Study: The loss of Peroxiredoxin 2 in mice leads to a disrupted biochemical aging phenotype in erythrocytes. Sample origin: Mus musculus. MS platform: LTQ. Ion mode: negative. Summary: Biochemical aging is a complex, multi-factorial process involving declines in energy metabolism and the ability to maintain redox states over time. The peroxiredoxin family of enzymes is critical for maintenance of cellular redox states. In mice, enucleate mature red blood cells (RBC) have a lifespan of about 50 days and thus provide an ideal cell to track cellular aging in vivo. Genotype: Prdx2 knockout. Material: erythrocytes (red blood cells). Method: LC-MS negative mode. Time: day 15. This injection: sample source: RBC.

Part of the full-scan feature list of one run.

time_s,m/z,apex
243,155.2,9.2e3
243,302.2,5.9e3
243,221.1,3.9e3
243,357.0,3.1e3
243,325.1,2.6e3
243,905.4,2.5e3
243,588.8,2.4e3
243,192.2,2.4e3
243,216.2,2.3e3
243,494.8,1.9e3
243,420.3,1.9e3
243,551.3,1.8e3
243,400.1,1.7e3
243,614.5,1.7e3
243,805.1,1.6e3
243,670.1,1.6e3
243,387.8,1.6e3
243,524.7,1.5e3
243,496.0,1.5e3
243,397.7,1.4e3
243,550.2,1.4e3
244,250.3,3.2e3
244,326.4,2.9e3
244,449.4,2.0e3
244,345.5,1.9e3
244,584.6,1.6e3
244,789.9,1.4e3
244,439.3,1.4e3
244,228.4,8.4e3
244,626.2,4.1e3
244,378.7,2.9e3
244,753.9,2.6e3
244,286.7,2.4e3
244,374.6,1.5e3
244,292.1,1.4e3
244,605.1,1.1e4
244,367.5,1.7e3
244,466.4,1.6e3
245,372.3,2.9e3
245,329.6,2.5e3
245,302.8,2.1e3
245,300.4,2.0e3
245,547.2,1.4e3
245,587.8,8.8e3
245,313.2,6.1e3
245,533.0,2.9e3
245,664.3,2.9e3
245,244.1,2.8e3
245,440.2,2.6e3
245,370.9,2.5e3
245,733.7,1.4e3
246,731.7,1.9e3
246,238.3,1.7e3
246,416.7,1.5e3
246,301.7,1.4e4
246,303.3,3.5e3
246,194.2,3.3e3
246,300.8,2.6e3
246,648.2,2.1e3
246,501.9,1.9e3
246,369.1,1.7e3
246,433.4,1.5e3
246,724.3,1.4e3
247,308.2,1.8e3
247,638.8,2.2e3
247,344.1,2.1e3
247,442.7,1.7e3
247,525.0,1.7e3
247,305.3,1.5e3
247,613.5,1.5e3
248,365.0,2.8e3
248,434.2,2.5e3
248,340.3,1.4e3
248,470.9,1.4e3
248,304.7,1.3e3
248,338.8,2.2e3
248,484.8,2.0e3
248,416.3,1.8e3
248,578.0,1.7e3
248,322.3,1.4e3
248,368.4,1.4e3
248,503.2,1.3e3
248,327.8,2.6e3
248,387.5,1.9e3
248,411.1,1.8e3
248,670.4,1.8e3
248,354.2,1.7e3
248,386.5,1.6e3
248,488.1,1.5e3
248,376.6,1.4e3
248,392.0,1.3e3
249,314.8,5.6e3
249,330.6,3.3e3
249,356.0,2.6e3
249,296.4,2.5e3
249,400.1,2.0e3
249,490.5,1.9e3
249,427.8,1.4e3
249,344.9,2.7e3
249,342.9,2.5e3
249,252.1,2.4e3
249,425.1,1.6e3
249,443.0,1.4e3
249,478.9,1.4e3
249,533.8,1.4e3
250,314.3,2.2e3
250,432.7,1.7e3
250,583.0,1.5e3
250,459.5,1.5e3
250,394.4,1.4e3
250,502.7,3.0e3
250,350.8,2.0e3
250,415.3,1.5e3
250,608.4,1.5e3
250,446.6,1.4e3
251,162.2,6.8e3
251,313.3,3.5e3
251,266.7,3.1e3
251,500.6,2.6e3
251,374.4,2.1e3
251,395.7,2.0e3
251,471.8,1.9e3
251,372.0,1.8e3
251,474.8,1.7e3
251,461.9,1.6e3
251,493.8,1.5e3
251,539.1,1.3e3
251,502.2,3.7e3
251,323.0,2.6e3
251,396.6,2.3e3
251,601.7,1.9e3
251,224.2,1.9e3
251,436.4,1.8e3
251,616.6,1.5e3
251,448.3,1.4e3
251,679.9,1.4e3
251,445.5,1.4e3
251,324.5,1.3e3
252,313.1,5.0e3
252,373.6,2.1e3
252,456.2,2.1e3
252,326.0,1.6e3
252,337.4,1.5e3
252,523.6,1.4e3
252,329.1,4.0e3
252,237.2,2.9e3
252,340.9,2.0e3
252,615.2,1.8e3
252,386.9,1.5e3
252,489.7,1.5e3
252,367.4,1.4e3
252,419.6,2.4e3
252,543.4,1.5e3
252,653.7,1.4e3
252,480.6,1.4e3
252,385.9,1.3e3
253,690.4,2.0e3
253,431.8,1.9e3
253,441.5,1.7e3
253,673.2,1.4e3
253,570.1,1.4e3
253,624.6,1.3e3
253,524.5,1.9e3
253,385.2,1.7e3
253,482.7,1.6e3
253,565.1,1.5e3
253,377.0,1.4e3
253,530.4,1.4e3
253,648.9,1.3e3
253,404.6,1.3e3
254,506.4,1.8e3
254,423.4,1.8e3
254,518.4,1.5e3
254,692.6,1.4e3
254,329.4,3.4e3
254,339.3,2.7e3
254,488.6,1.8e3
254,538.6,1.7e3
254,492.1,1.5e3
254,629.8,1.4e3
255,300.3,2.3e3
255,660.1,1.5e3
255,497.9,1.4e3
255,517.6,1.4e3
255,465.8,1.4e3
255,398.8,2.8e3
255,623.6,2.1e3
255,594.2,2.1e3
255,456.5,2.0e3
255,450.2,1.9e3
255,479.9,1.6e3
255,655.9,1.6e3
255,407.4,1.5e3
256,253.2,1.4e4
256,266.2,2.7e3
256,447.5,1.8e3
256,352.5,1.7e3
256,353.6,1.6e3
256,459.1,1.6e3
256,627.6,1.4e3
